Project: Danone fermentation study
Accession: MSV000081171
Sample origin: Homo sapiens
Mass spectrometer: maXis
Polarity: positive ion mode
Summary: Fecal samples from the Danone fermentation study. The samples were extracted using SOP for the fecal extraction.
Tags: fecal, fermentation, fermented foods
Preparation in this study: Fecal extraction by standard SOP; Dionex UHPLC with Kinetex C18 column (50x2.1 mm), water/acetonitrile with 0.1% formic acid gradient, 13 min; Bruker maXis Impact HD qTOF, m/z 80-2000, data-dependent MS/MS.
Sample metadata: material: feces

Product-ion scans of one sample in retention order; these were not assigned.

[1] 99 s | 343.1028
mz,intensity
163.0748,100
164.0789,19
105.0321,17
181.0575,7
139.0401,6
210.0749,6
155.0694,5
211.0727,5
106.0323,5
305.0185,4

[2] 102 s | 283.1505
mz,intensity
283.1535,100
265.1454,14
266.0384,12
151.0140,10
181.0421,9
249.1492,9
160.9872,9
216.0294,9
249.0469,9
275.0253,9

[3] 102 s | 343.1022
mz,intensity
163.0752,100
105.0328,20
181.0488,19
164.0785,16
325.0887,6
127.0455,5
211.0942,5
182.0507,4
283.0210,4

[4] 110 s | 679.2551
mz,intensity
365.1372,100
337.1058,39
366.1400,22
338.1037,5
319.0785,4

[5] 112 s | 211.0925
mz,intensity
193.1362,100
211.0934,67
149.0588,59
105.0332,25
155.0730,14
123.0878,13
150.0632,13
125.0379,12
195.1490,12
135.0427,11

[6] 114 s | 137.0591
mz,intensity
137.0593,100
122.0360,14
107.0456,5

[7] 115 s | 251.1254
mz,intensity
251.1267,100
206.1198,11
149.0595,8
167.0611,7
191.0197,6
230.0770,6
218.0448,6
238.0187,6
151.0627,5
116.0701,5

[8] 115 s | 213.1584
mz,intensity
213.1582,100
195.1553,22
177.1424,13
195.1002,10
196.1579,7
106.0333,7
153.0305,7
165.1202,7
162.0079,5
125.0938,5

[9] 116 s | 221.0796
mz,intensity
221.0761,100
105.0312,16
141.0843,11
197.0123,10
163.0292,10
96.0920,9
137.0300,8
136.1125,8
165.0505,7
181.1228,7

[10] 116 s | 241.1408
mz,intensity
241.1408,100
181.0483,25
181.0903,17
85.0685,14
223.1667,13
158.9927,13
224.1612,13
197.0708,12
179.0007,11
183.0129,10

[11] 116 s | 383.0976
mz,intensity
383.0941,100
355.2238,14
335.0472,13
340.1007,12
258.9359,11
143.0473,10
111.0434,10
249.0735,10
189.0771,9
174.1041,9

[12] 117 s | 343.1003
mz,intensity
163.0755,100
105.0321,22
181.0510,21
164.0784,13
325.0966,5
95.0469,5
163.0469,5
149.0607,4
341.2657,4

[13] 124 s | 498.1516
mz,intensity
185.0801,100
498.1464,23
186.0808,15
209.0787,14
133.0480,14
251.1264,14
337.1051,14
153.0557,10
267.1209,9
281.1030,9

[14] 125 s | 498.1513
mz,intensity
185.0805,100
251.1252,34
153.0552,24
227.0914,17
209.0858,17
271.0901,16
299.1119,16
133.0482,15
186.0852,15
197.0202,15

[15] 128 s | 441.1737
mz,intensity
441.1740,100
326.7621,14
386.2100,12
203.0480,11
97.0266,11
281.1089,11
379.1438,11
215.0314,10
419.7317,10
221.1734,10

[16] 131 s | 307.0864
mz,intensity
307.0882,100
124.0838,14
184.0074,12
148.0485,11
123.0805,10
204.0482,10
144.1054,9
241.1073,8
275.0057,7
249.0688,7

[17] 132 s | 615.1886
mz,intensity
337.1043,100
338.1084,19
301.0726,11

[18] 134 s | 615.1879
mz,intensity
337.1034,100
338.1087,17
301.0736,12
341.1960,4
343.0705,4

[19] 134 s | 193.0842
mz,intensity
193.0826,100
163.1314,11
81.0737,8
136.0488,8
121.0594,7
147.1168,6
149.0501,6
107.0868,5

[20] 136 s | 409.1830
mz,intensity
409.1880,100
124.0384,23
407.1899,14
178.0597,12
268.0807,11
109.0284,8
184.0767,7
302.1340,6
378.4024,6
247.1016,6

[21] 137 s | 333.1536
mz,intensity
149.0600,100
150.0643,16
333.1493,16
105.0337,6
313.0887,5

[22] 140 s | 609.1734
mz,intensity
609.1767,100
366.1418,26
283.1513,26
267.1534,25
267.0847,25
337.1010,25
205.0513,19
307.1517,19
338.1050,17
279.1169,16

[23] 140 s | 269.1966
mz,intensity
269.1960,100
112.0875,58
113.0926,18
251.1714,11
267.1584,11
151.1223,8
203.0205,8
203.0773,8
206.0442,8
245.0668,7

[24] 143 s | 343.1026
mz,intensity
163.0758,100
181.0516,75
105.0335,25
164.0749,14
209.1536,10
199.0599,10
116.0698,8
97.0271,7
279.1227,6
291.1921,6

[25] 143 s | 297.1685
mz,intensity
181.0462,100
250.0766,84
295.1600,84
141.0684,76
279.1711,76
152.2002,75
250.9312,75
178.0876,71
233.0684,69
203.1132,67

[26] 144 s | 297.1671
mz,intensity
297.1696,100
283.0276,8
105.0392,7
212.0554,6
263.0575,6
233.1177,6
249.1504,5
181.0467,5
284.0051,5
161.1020,5

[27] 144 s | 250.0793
mz,intensity
215.0275,100
192.0888,70
213.9312,67
113.0608,65
221.0806,60
148.0813,58
177.0892,54
189.0872,54
217.0625,54
218.0956,53

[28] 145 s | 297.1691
mz,intensity
297.1721,100
149.0595,14
190.0843,13
263.0739,12
269.9721,11
137.0544,10
268.0778,10
263.1325,10
125.0556,9
207.0926,9

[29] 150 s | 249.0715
mz,intensity
249.0717,100
133.1007,10
159.0719,7
185.0433,7
205.0485,7
115.0477,7
189.1150,7
227.0984,6
239.0708,6
121.1018,6

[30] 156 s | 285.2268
mz,intensity
156.0117,100
112.0872,30
285.2299,13
108.0418,13
94.0646,5
283.1468,5
92.0458,5
147.1141,4
157.0229,4

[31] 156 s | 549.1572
mz,intensity
337.1049,100
549.1573,82
338.1064,16
181.0488,14
233.0841,14
526.9881,13
115.9564,9
339.1073,9
279.0456,8
307.1513,8

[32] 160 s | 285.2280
mz,intensity
112.0874,100
285.2277,53
113.0879,14
156.0125,14
283.2075,11
283.1595,8
141.0930,4
264.0575,4
267.1719,4
123.0400,4

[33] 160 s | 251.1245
mz,intensity
251.1277,100
201.0798,6
160.9184,6
87.0824,6
121.0266,6
223.0938,5
149.0719,5
223.0613,5
197.0779,5
81.0687,5

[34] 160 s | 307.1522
mz,intensity
307.1535,100
289.1408,16
190.0775,12
286.0068,12
137.9175,11
208.0757,11
266.1573,11
260.0971,10
221.0674,10
228.0749,9

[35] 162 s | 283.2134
mz,intensity
112.0864,100
283.2117,86
123.0401,45
251.1279,25
167.0671,13
124.0459,12
215.0235,10
225.1060,7
125.0563,7
113.0889,6

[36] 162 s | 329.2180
mz,intensity
329.2155,100
149.0598,100
151.0752,32
155.1052,29
175.1187,22
287.1250,22
137.0587,19
327.2045,17
189.0927,16
181.0548,15

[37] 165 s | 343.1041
mz,intensity
181.0490,100
163.0761,71
105.0335,23
312.1062,13
343.1024,12
325.0940,11
341.1971,10
182.0528,9
199.0603,8
321.1089,6

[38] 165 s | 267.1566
mz,intensity
267.1570,100
249.1108,18
249.1449,3
250.1142,3
99.0424,1
153.0899,1
144.0595,1
187.0742,1
86.0978,1
159.0803,1

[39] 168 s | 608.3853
mz,intensity
267.1561,100
608.3901,85
591.3613,37
365.1379,29
133.0853,23
89.0616,22
268.1614,20
592.3591,12
294.1357,9
593.3576,8

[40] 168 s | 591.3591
mz,intensity
591.3621,100
89.0603,70
133.0854,64
267.1567,44
177.1133,33
337.1069,18
87.0459,14
503.3053,13
351.1623,13
137.0564,13

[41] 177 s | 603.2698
mz,intensity
415.1642,100
263.0800,41
245.0706,32
416.1685,19
227.0600,15
433.1780,5
417.1648,4

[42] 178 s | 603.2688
mz,intensity
415.1668,100
263.0794,38
245.0696,27
416.1632,16
337.1089,12
227.0598,11
433.1696,8
365.1330,7
395.2016,7
214.2447,6

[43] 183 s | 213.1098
mz,intensity
213.1098,100
149.0612,8
190.0570,8
201.0742,8
151.0619,7
186.9970,7
125.0890,7
191.1078,6
114.0637,6
126.0804,6

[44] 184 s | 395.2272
mz,intensity
393.2273,100
133.0874,88
210.1141,80
89.0592,75
144.0774,64
188.1036,53
177.1148,51
377.1744,48
203.0697,45
393.1938,43

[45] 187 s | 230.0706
mz,intensity
230.0708,100
105.0335,60
215.0227,34
197.0123,21
179.0024,17
149.0592,15
150.0623,11
225.0637,10
106.0372,8
163.0288,8

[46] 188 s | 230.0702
mz,intensity
230.0704,100
105.0333,57
215.0231,32
197.0131,23
149.0602,14
150.0632,11
179.0014,10
225.0653,10
163.0274,8
181.0374,7

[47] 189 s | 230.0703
mz,intensity
230.0698,100
105.0330,54
215.0226,42
197.0115,27
149.0594,17
179.0003,12
150.0630,8
207.0532,8
160.9919,8
225.0626,7

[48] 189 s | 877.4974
mz,intensity
877.4996,100
873.5412,5
856.5294,4
874.5503,3
381.1507,2
875.5863,2
517.1551,2
728.6815,2
353.0977,2
386.1534,2

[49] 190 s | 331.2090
mz,intensity
331.2090,100
149.0593,69
150.0642,5
329.1870,5
230.0715,4

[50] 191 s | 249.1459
mz,intensity
249.1446,100
161.0961,11
99.0778,8
215.0211,7
178.9950,7
231.1394,7
197.0122,6
242.0761,6
162.0314,6
86.0986,6

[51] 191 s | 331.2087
mz,intensity
331.2105,100
149.0586,54
329.1944,10
149.0384,7
105.0335,7
150.0662,4
297.2081,4
125.0579,4
329.1437,3
137.0573,3

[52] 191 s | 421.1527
mz,intensity
149.0591,100
211.0965,50
421.1526,45
233.0756,22
150.0581,15
229.0761,13
167.0697,11
181.0455,11
230.0624,11
247.0896,11

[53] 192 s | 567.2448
mz,intensity
181.0493,100
343.1030,25
251.1607,18
199.0588,15
182.0540,11
337.1069,8
207.1391,6
325.0933,5
344.1005,5

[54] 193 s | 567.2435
mz,intensity
181.0503,100
343.1029,30
251.1631,27
337.1096,26
182.0531,20
199.0625,11
337.1985,10
197.0131,8
338.1089,7
325.0889,7

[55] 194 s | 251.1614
mz,intensity
251.1625,100
229.0681,11
232.0840,6
195.0625,5
212.0861,5
149.0594,5
140.9825,5
147.0813,5
176.9878,5
148.0721,5

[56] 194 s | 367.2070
mz,intensity
365.1363,100
367.2088,91
251.1246,41
365.1953,28
309.1660,15
349.2003,13
105.0333,9
365.0561,9
351.2114,8
123.0395,8

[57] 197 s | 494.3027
mz,intensity
177.1134,100
133.0851,100
89.0596,96
474.3608,86
199.1276,81
494.2975,58
155.1010,39
475.3584,23
333.1485,20
265.1721,19

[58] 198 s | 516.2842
mz,intensity
516.2853,100
513.7772,13
166.0899,11
133.0876,11
89.0603,9
505.2907,7
513.2766,7
210.1147,7
505.7887,7
232.1326,6

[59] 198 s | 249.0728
mz,intensity
129.0533,100
249.0723,45
127.1175,12
189.0914,10
234.0924,9
113.0659,9
197.0639,9
220.0959,9
157.0070,9
238.1135,8

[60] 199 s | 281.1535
mz,intensity
107.0487,100
133.0645,70
281.1514,61
187.1124,51
147.0804,50
108.0529,13
161.0948,13
262.1414,10
148.0857,9
188.1146,8
